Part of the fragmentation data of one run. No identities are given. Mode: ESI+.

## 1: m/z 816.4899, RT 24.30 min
top (>50%): 798.548 799.635
high (20-50%): 184.078 560.297 757.702 758.798
mid (5-20%): 265.117 408.297 583.514 631.762 636.574 680.150 718.550 731.419 756.546 780.551 785.287 800.523

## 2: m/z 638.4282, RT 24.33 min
top (>50%): 582.245
high (20-50%): 526.183
mid (5-20%): 337.023 393.086 394.089 525.180 581.241
low (<5%): 184.074 338.026 469.121 470.118

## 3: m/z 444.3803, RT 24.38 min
top (>50%): 427.262
high (20-50%): 325.331 426.395
mid (5-20%): 131.011 167.184 229.084 235.235 311.299 349.312 353.232 359.230 366.071 385.161 386.395 389.257 401.436 409.434 416.401

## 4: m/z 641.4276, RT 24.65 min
top (>50%): 581.256 584.954 623.255 624.489
high (20-50%): 311.267 381.447 469.377 583.403 605.204
mid (5-20%): 219.212 279.184 362.331 481.659 556.121 571.243 579.544 606.450 619.701

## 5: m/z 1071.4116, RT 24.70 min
top (>50%): 511.157 1015.431
high (20-50%): 433.161 567.246 959.241
mid (5-20%): 405.882 479.075 567.931 581.543 854.794 927.222 970.902 983.379 1039.035 1040.098 1041.307 1053.739 1055.099

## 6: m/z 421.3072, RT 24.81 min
top (>50%): 361.080 403.282
mid (5-20%): 291.101 347.336 361.999 363.297 375.273 378.159 379.169 380.340 385.291 404.209
low (<5%): 154.984 277.261 301.170 311.321 333.338 365.362

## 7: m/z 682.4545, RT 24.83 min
top (>50%): 637.427 665.552 673.520
high (20-50%): 547.014 664.397
mid (5-20%): 221.074 339.362 505.310 532.399 544.650 548.083 563.644 597.165 621.535 622.464 623.495 624.485 663.592

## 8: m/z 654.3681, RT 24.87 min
top (>50%): 398.188 550.966 598.320 636.428 637.487
high (20-50%): 166.986 397.208 452.305 526.385 551.987 569.287 582.452 596.342 610.326 611.222 618.409 626.491
mid (5-20%): 611.893

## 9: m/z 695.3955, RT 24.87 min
top (>50%): 637.340
high (20-50%): 581.276
mid (5-20%): 184.073 353.188 438.219 506.351
low (<5%): 145.996 185.077 211.092 227.128 306.917 344.979 414.037 437.210 484.366 505.347 525.211

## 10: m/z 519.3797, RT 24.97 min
top (>50%): 501.318
high (20-50%): 415.004 461.169
mid (5-20%): 207.007 221.018 297.048 311.202 389.414 457.999 459.349 463.246 473.511 475.432 483.293 484.342 502.341 503.351 510.835

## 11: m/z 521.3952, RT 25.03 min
top (>50%): 503.395
high (20-50%): 461.298 504.344
mid (5-20%): 239.017 327.338 401.278 409.277 423.699 462.199 463.392 476.660 485.354 512.560
low (<5%): 271.177 415.056 417.282 475.444 479.329

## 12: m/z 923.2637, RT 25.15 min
top (>50%): 477.066 493.097
mid (5-20%): 299.026 304.940 315.057 333.033 333.065 437.034 495.076 511.107 923.263
low (<5%): 224.974 286.929 315.022 359.081 383.083 415.112 415.142

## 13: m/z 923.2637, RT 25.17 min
top (>50%): 493.096
mid (5-20%): 477.049
low (<5%): 494.133 671.166

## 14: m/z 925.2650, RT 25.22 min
top (>50%): 495.094
high (20-50%): 479.063 925.262
mid (5-20%): 493.097 494.100 513.104
low (<5%): 317.055 439.032 477.064 478.068 497.075

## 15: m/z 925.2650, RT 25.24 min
top (>50%): 495.085
high (20-50%): 493.087 494.087
mid (5-20%): 479.073
low (<5%): 477.053 478.078 496.107 673.247

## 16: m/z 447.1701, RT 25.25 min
top (>50%): 391.103 431.172
high (20-50%): 335.094
mid (5-20%): 141.141 215.176 223.037 259.104 271.262 279.152 289.092 429.432 430.416
low (<5%): 177.052 307.226 343.078 392.222 401.381 428.475

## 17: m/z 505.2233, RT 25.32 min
top (>50%): 487.409
high (20-50%): 445.260 447.376 488.361
mid (5-20%): 387.321 389.240 417.234 431.377 444.441 446.295 461.211 462.308 463.723 469.490 470.310 482.415 489.244 496.361

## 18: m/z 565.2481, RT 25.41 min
top (>50%): 509.169
mid (5-20%): 215.107 271.185 279.009 335.155 453.090 547.312 548.396
low (<5%): 241.253 371.057 377.085 505.298 507.357 546.405

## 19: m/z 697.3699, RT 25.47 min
top (>50%): 637.360
mid (5-20%): 599.561 638.443 639.453 679.660 680.600
low (<5%): 283.261 343.229 396.353 441.416 612.325 621.328 623.449 651.542 654.490 678.602

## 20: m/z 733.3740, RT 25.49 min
top (>50%): 183.993
high (20-50%): 714.719
mid (5-20%): 235.196 514.402 517.328 547.430 576.073 591.345 648.139 672.517 673.427 675.535 689.389 715.667
low (<5%): 534.346 576.982 643.587 674.553

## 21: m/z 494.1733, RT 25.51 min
top (>50%): 475.352 476.347
high (20-50%): 467.467
mid (5-20%): 256.168 338.362 339.307 340.268 376.125 431.191 434.169 435.917 449.420 450.245 465.231 477.304 478.359
low (<5%): 420.224 472.747

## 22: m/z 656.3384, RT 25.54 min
top (>50%): 639.427
high (20-50%): 270.272 594.754 596.324 600.287 610.838 638.310
mid (5-20%): 247.081 311.228 344.037 382.924 473.422 479.164 486.352 493.516 584.761 587.372 597.947

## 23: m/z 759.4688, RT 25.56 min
top (>50%): 524.306 630.260
high (20-50%): 219.117 468.210 686.232
mid (5-20%): 184.013 217.116 741.659 742.533 759.475
low (<5%): 281.055 503.073 504.237 574.290 629.054 698.965 723.132 740.686

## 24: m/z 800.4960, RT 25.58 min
top (>50%): 184.052 660.474 741.554 782.391
high (20-50%): 349.302 491.226 549.935 617.554 662.490 680.284 702.708 713.779 724.697 740.674 743.263 766.198 783.668
mid (5-20%): 593.564

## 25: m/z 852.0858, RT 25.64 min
top (>50%): 793.767 834.150 835.163
high (20-50%): 767.342 792.542
mid (5-20%): 183.980 539.850 634.390 667.715 748.539 754.773 764.588 765.612 769.649 807.558 815.527 817.191 843.382

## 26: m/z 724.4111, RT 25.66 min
top (>50%): 706.517
high (20-50%): 533.323 625.727 637.529 664.438 666.527 705.480 707.464
mid (5-20%): 441.338 482.452 553.874 587.386 635.061 639.232 663.393 688.217 715.142 716.232

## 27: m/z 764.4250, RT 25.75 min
top (>50%): 546.254
high (20-50%): 736.536
mid (5-20%): 285.095 328.110 547.328 737.427 746.560
low (<5%): 184.112 518.344 579.567 635.418 706.540 708.465 745.775 747.460 749.461

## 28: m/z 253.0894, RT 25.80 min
top (>50%): 195.122 211.064 235.159
high (20-50%): 193.024
mid (5-20%): 123.107 125.046 151.052 153.116 155.060 169.006 171.094 175.064 176.987 191.161 197.100 217.251 236.229
low (<5%): 225.282

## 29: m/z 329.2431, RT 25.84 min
top (>50%): 252.974 311.300 312.270
high (20-50%): 250.979 269.164
mid (5-20%): 137.139 177.103 187.196 203.102 209.135 255.131 273.161
low (<5%): 185.184 231.230 270.742 283.241 285.281 287.236

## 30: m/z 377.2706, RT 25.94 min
top (>50%): 327.264 359.270
high (20-50%): 195.153 247.212 251.100 255.288 335.293 341.329
mid (5-20%): 135.090 203.144 232.155 233.141 261.032 265.018 293.214 303.152 305.329 314.107

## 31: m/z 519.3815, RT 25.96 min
top (>50%): 501.444
high (20-50%): 459.208 502.285
mid (5-20%): 253.096 412.182 422.447 445.372 461.390 462.293 473.747 474.367 477.527 484.426 492.947 503.149 510.943
low (<5%): 443.248 478.163

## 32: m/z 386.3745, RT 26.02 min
top (>50%): 325.329
mid (5-20%): 324.325 354.301
low (<5%): 106.857 297.279

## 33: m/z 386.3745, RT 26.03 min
top (>50%): 325.251
mid (5-20%): 297.330 324.335 326.156 354.329 368.242 369.286
low (<5%): 274.038 288.172 312.197 327.223 330.313

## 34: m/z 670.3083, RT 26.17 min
top (>50%): 614.232
mid (5-20%): 558.217 613.317 615.234 651.787 652.613 661.475
low (<5%): 369.178 386.272 403.097 482.420 530.475 557.261 572.403 585.191 612.372 627.296 653.557

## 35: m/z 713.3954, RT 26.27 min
top (>50%): 191.143 370.186
high (20-50%): 369.181 371.187
mid (5-20%): 135.080 149.096 184.072 283.263 321.186 323.202 377.250 447.168 448.174 449.172 506.268 535.326 655.343 660.772

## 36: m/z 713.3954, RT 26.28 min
top (>50%): 652.932 654.663 655.429 694.690 695.501 696.515
high (20-50%): 565.431 628.321 640.492 653.718 657.314 664.546 671.123 683.478 686.707 704.033 711.297
mid (5-20%): 625.354

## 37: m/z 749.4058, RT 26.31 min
top (>50%): 183.977
mid (5-20%): 184.968 651.596 713.366 730.656 731.503
low (<5%): 465.360 561.394 591.503 606.840 664.002 674.649 688.594 689.636 690.741 706.329 720.668 740.535

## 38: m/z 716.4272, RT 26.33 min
top (>50%): 207.048 410.134
high (20-50%): 509.119 510.131 511.081 548.269 604.363 660.322
mid (5-20%): 165.038 171.061 191.061 285.128 508.336 547.636 656.351 697.812 698.543 699.415

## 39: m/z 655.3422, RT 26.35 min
top (>50%): 599.312
high (20-50%): 370.350 449.265 637.458
mid (5-20%): 323.650 369.234 371.233 393.138 447.200 448.168 543.172 551.394 570.255 577.502 595.330 598.234 600.392 638.605

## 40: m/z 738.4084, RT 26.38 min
top (>50%): 738.409
high (20-50%): 548.272
mid (5-20%): 213.125
low (<5%): 184.073 191.143 530.262 532.279 549.276 681.335 695.360 723.381

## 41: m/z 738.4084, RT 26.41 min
top (>50%): 738.417
high (20-50%): 548.276
low (<5%): 213.083 530.291 532.273 549.251 680.585 681.331 682.411 694.410 695.431 719.696 720.547 722.404

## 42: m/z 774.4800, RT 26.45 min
top (>50%): 183.996 774.490
high (20-50%): 756.688
mid (5-20%): 615.715 676.623 687.324 712.681 714.695 715.839 716.450 730.735 731.465 757.554
low (<5%): 185.120 541.666 621.598 683.612 738.750

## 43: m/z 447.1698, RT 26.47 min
top (>50%): 429.422
high (20-50%): 431.170
mid (5-20%): 289.145 307.184 308.241 309.189 312.389 335.251 343.298 347.199 369.258 373.269 387.254 389.313 391.147 403.398 428.247 430.430

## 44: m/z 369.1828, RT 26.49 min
top (>50%): 369.182
high (20-50%): 149.045 181.026
mid (5-20%): 167.055 281.051 299.061 327.078
low (<5%): 95.085 106.086 109.101 147.066 147.117 189.164 225.042 309.210 327.220

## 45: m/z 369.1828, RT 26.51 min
top (>50%): 280.969
mid (5-20%): 146.958 309.215 327.035 351.234
low (<5%): 181.052 207.049 295.186 298.973 303.315 313.135

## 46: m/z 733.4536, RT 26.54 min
top (>50%): 184.073
high (20-50%): 191.143
mid (5-20%): 135.080 185.077
low (<5%): 151.075

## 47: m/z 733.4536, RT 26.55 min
top (>50%): 184.023 604.398 716.434
high (20-50%): 714.818 715.625
mid (5-20%): 548.384 573.581 628.777 635.458 648.408 660.450 673.428 674.460 675.427 677.482 698.466 701.339 723.979

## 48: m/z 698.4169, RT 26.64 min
top (>50%): 642.469 681.581
high (20-50%): 311.289 508.308 680.833
mid (5-20%): 381.359 452.265 483.287 578.499 599.660 600.794 637.385 638.331 639.351 653.689 656.269 662.737 679.706

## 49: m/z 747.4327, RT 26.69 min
top (>50%): 183.984
mid (5-20%): 185.051 547.485 728.934 729.561
low (<5%): 618.734 661.835 662.686 687.618 689.182 702.778 711.300 730.496

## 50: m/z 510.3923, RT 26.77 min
top (>50%): 492.264 493.442 510.398
high (20-50%): 451.968
mid (5-20%): 170.090 369.421 447.237 449.238 450.290 453.072 465.334 467.065 469.261 474.270 475.378 502.080
low (<5%): 325.148 327.317

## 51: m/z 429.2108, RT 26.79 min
top (>50%): 429.210
high (20-50%): 98.984
mid (5-20%): 208.953 341.017 359.028
low (<5%): 149.045 167.055 225.044 317.085 318.921 361.963 370.962 371.958

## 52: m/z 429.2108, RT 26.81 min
top (>50%): 318.896 340.975
mid (5-20%): 208.977 317.076 370.906 402.056 411.327
low (<5%): 311.306 359.092 369.420

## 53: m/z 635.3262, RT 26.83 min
top (>50%): 579.263
high (20-50%): 523.215
mid (5-20%): 219.120 241.097 271.186
low (<5%): 215.130 467.086 576.898 617.590

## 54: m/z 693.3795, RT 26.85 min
top (>50%): 184.073
mid (5-20%): 185.076 633.305
low (<5%): 106.856 112.045 135.041 253.178 282.881 298.790 326.377 409.186 483.368 505.348 523.762 628.463

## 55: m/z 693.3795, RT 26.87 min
top (>50%): 184.060 505.505 633.361 675.402 676.416
high (20-50%): 437.340 519.448 533.605 557.787 649.234 684.052
mid (5-20%): 395.396 546.832 617.482 651.317 657.629 674.603 691.387

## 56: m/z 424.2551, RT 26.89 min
top (>50%): 407.332
high (20-50%): 339.263 368.214 406.257
mid (5-20%): 363.913 366.155 367.314 382.164 383.109 415.148
low (<5%): 230.290 239.164 295.167 348.078 364.897 380.319 388.425 389.339

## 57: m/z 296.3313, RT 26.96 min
top (>50%): 278.205 279.147
mid (5-20%): 183.144 186.132 194.054 212.092 219.191 222.202 236.108 237.193 241.126 250.301 251.209 254.128 258.819 261.200 269.194 279.979

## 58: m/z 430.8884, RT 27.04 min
top (>50%): 320.921
high (20-50%): 311.297 318.916
mid (5-20%): 208.941 312.257 342.097 343.061 413.348
low (<5%): 210.930 341.033 412.461

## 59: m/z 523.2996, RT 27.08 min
top (>50%): 401.190
high (20-50%): 325.147
mid (5-20%): 116.996 193.020 221.053 309.176 505.209
low (<5%): 297.197 445.311

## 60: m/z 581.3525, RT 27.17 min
top (>50%): 393.086 525.179
high (20-50%): 337.023 469.116
mid (5-20%): 147.116 184.073 239.046 311.294
low (<5%): 128.099 131.058 133.100 217.092 225.149 226.833 233.792 254.961 279.010 301.901

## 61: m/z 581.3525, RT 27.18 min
top (>50%): 525.172
high (20-50%): 563.410
mid (5-20%): 521.222 523.410 526.120 562.602 564.364 571.108
low (<5%): 311.209 396.396 459.448 469.353 493.656 497.260 505.376 522.164 537.991 545.091

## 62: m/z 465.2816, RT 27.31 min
top (>50%): 447.410
high (20-50%): 405.229 406.422 429.398 448.230
mid (5-20%): 213.085 236.271 241.144 255.157 312.303 313.242 365.310 407.439 409.147 423.341 427.278 437.234 446.183

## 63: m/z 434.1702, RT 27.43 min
top (>50%): 322.858
high (20-50%): 320.916 324.880 386.089
mid (5-20%): 210.865 375.309 417.348 418.217
low (<5%): 208.940 212.958 237.022 238.128 323.960 325.665 377.257 379.166 389.360 399.130

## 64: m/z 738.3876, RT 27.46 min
top (>50%): 548.235
mid (5-20%): 532.344 680.469 681.385 682.406 719.636 720.632
low (<5%): 546.308 653.100 678.492 693.764 695.445

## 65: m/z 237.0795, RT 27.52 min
top (>50%): 116.968
high (20-50%): 195.036 237.079
mid (5-20%): 134.979 223.063
low (<5%): 152.989

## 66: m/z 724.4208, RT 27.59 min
top (>50%): 533.307
high (20-50%): 532.323 534.292
low (<5%): 535.393

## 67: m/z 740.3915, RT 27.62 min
top (>50%): 740.390
mid (5-20%): 229.098 549.253 550.251
low (<5%): 122.878 146.983 163.142 184.074 230.100 311.293 316.287 326.699 371.686 473.688 548.250 554.193 582.712 589.424

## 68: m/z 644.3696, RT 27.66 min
top (>50%): 326.311 335.292 459.105 559.063 570.138 584.569 586.456 588.262 602.121 626.371
high (20-50%): 331.790 515.455 578.337 587.141 608.634 611.869 625.621 635.255

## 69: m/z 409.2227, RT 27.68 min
top (>50%): 111.117 138.968
high (20-50%): 136.973 184.973
mid (5-20%): 108.958 110.974 112.120 137.977 166.963
low (<5%): 98.051 129.126 164.967 245.194 254.268 281.154 317.324 374.066

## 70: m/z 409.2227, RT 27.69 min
top (>50%): 297.052
mid (5-20%): 185.027 279.034 296.153 391.254
low (<5%): 111.056 182.911 278.124 295.113

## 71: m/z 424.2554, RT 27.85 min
top (>50%): 407.230
high (20-50%): 406.481
mid (5-20%): 364.392
low (<5%): 233.999 300.270 301.142 312.167 338.957 342.067 343.233 365.246 366.234 367.094 382.209 383.175 389.214 407.837

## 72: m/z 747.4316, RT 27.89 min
top (>50%): 183.974
mid (5-20%): 547.329 686.980 728.913 729.704
low (<5%): 185.068 469.720 482.385 548.521 559.595 649.590 688.833 702.501 703.517 704.245 711.524 712.562 730.513

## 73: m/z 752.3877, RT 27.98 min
top (>50%): 752.390
high (20-50%): 530.225 562.245
mid (5-20%): 708.350 709.372
low (<5%): 477.310 546.272 548.280 563.320 653.477 654.556 694.318 695.351 696.371 734.541 735.533 736.439 737.389

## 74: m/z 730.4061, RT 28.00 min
top (>50%): 674.404 702.406 712.417
high (20-50%): 185.142 496.345 524.292 711.722
mid (5-20%): 183.998 207.082 266.207 468.312 526.343 540.303 618.355 670.288 671.699 687.368 713.759

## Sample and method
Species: Homo sapiens
Acquired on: LTQ Orbitrap Velos
Study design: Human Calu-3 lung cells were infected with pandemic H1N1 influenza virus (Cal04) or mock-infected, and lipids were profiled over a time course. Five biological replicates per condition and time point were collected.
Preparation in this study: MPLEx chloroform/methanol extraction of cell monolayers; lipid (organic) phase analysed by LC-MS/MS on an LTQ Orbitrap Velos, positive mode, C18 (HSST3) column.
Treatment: pandemic H1N1 influenza virus (Cal04)
Extract: MPLEx chloroform/methanol, organic phase (lipids)
Time: 0 h
Method: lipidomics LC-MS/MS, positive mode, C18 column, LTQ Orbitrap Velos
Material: cultured lung cells, lipid extract
Strain: Calu-3
Project: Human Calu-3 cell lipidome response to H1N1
